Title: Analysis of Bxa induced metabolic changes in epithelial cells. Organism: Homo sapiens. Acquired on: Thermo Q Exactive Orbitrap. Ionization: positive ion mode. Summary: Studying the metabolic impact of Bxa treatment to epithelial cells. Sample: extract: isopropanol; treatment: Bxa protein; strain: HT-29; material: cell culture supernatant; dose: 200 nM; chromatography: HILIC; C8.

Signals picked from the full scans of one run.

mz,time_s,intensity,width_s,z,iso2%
445.068,448,2.6e4,2,-,-
165.113,448,2.4e4,5,-,-
284.134,448,2.2e4,2,-,-
451.216,448,2.1e4,2,-,-
102.128,448,1.9e5,4,1,-
333.116,448,1.0e5,2,1,23
355.098,448,3.5e4,2,-,-
202.180,448,3.1e4,3,-,-
328.161,449,9.9e4,2,1,-
171.084,449,8.6e4,5,1,-
673.002,449,5.0e4,3,1,-
490.286,449,3.7e4,2,1,-
495.242,449,3.1e4,2,1,-
198.185,449,2.0e5,4,-,-
489.094,449,1.7e5,2,1,3
377.142,449,1.7e5,2,1,-
372.187,449,1.6e5,2,1,-
421.106,449,1.6e5,2,1,-
537.027,449,1.5e5,3,1,5
74.096,449,9.3e4,4,-,-
605.015,449,8.6e4,3,1,-
399.124,449,7.3e4,2,1,-
401.052,449,4.9e4,3,1,-
557.081,449,3.5e4,2,1,-
261.145,449,3.4e4,3,1,-
740.989,449,3.1e4,3,1,-
274.201,449,2.5e4,3,-,-
283.127,449,1.8e4,3,-,-
465.133,449,7.7e4,2,1,-
533.120,449,5.9e4,2,1,-
86.096,450,1.8e5,7,-,-
421.169,450,1.5e5,2,1,-
416.213,450,1.3e5,2,1,-
176.066,450,1.3e5,13,-,-
174.124,450,1.0e5,2,1,-
443.151,450,5.7e4,2,1,-
441.097,450,4.2e4,2,-,-
534.313,450,2.9e4,2,1,-
509.085,450,2.8e4,2,-,-
351.128,450,1.3e5,2,1,-
329.146,450,1.3e5,2,1,-
373.110,450,6.3e4,2,1,-
569.975,450,1.7e5,6,1,4
637.963,450,1.2e5,6,1,4
254.111,450,1.0e5,3,1,-
460.239,450,9.3e4,2,1,-
465.195,450,8.1e4,2,1,-
705.950,450,7.1e4,7,1,-
773.937,450,5.9e4,3,1,-
608.101,450,4.1e4,2,1,-
487.177,450,2.9e4,2,-,-
676.088,450,2.4e4,2,1,-
540.113,450,2.0e4,2,-,-
709.036,451,5.9e4,5,-,-
777.023,451,3.4e4,5,-,-
141.066,451,2.1e4,3,-,-
232.129,451,1.9e4,3,-,-
678.128,451,2.2e4,3,-,-
504.265,451,2.1e4,2,-,-
644.135,452,2.0e5,4,1,4
573.061,452,1.9e5,5,1,3
641.049,452,1.0e5,4,1,-
712.122,452,9.1e4,4,-,-
645.678,452,3.9e4,3,2,-
713.665,452,3.4e4,3,1,-
124.100,452,2.1e4,4,-,-
715.710,452,2.1e4,3,-,-
610.141,452,2.0e4,3,-,-
716.751,452,1.8e4,3,2,-
715.208,452,1.6e5,3,1,-
647.221,452,1.1e5,3,1,4
440.172,452,9.0e4,4,1,-
783.195,452,8.5e4,3,1,7
780.109,452,5.0e4,4,1,-
749.202,452,4.1e4,3,1,-
681.214,452,4.1e4,3,2,-
786.281,452,4.0e4,3,1,-
679.671,452,3.9e4,3,2,-
611.684,452,3.7e4,3,2,-
784.738,452,3.2e4,3,2,-
647.722,452,1.9e4,2,2,-
747.659,452,1.8e4,3,-,-
750.745,452,2.8e4,2,2,-
579.233,452,2.5e4,4,1,-
506.077,453,4.7e4,4,-,-
723.258,453,2.8e4,3,1,-
713.125,453,2.2e4,4,-,-
309.162,453,8.2e4,3,1,-
445.137,453,5.2e4,4,1,-
513.124,453,3.5e4,4,1,-
581.111,453,2.1e4,4,1,-
652.185,453,3.1e4,3,1,-
516.210,453,2.9e4,4,1,-
584.198,454,2.9e4,3,1,-
306.075,454,1.5e5,4,1,-
377.149,454,4.9e4,4,1,-
238.088,454,3.8e4,5,-,-
442.050,454,2.5e4,4,-,-
374.063,454,2.4e4,5,-,-
315.127,454,1.9e4,7,-,-
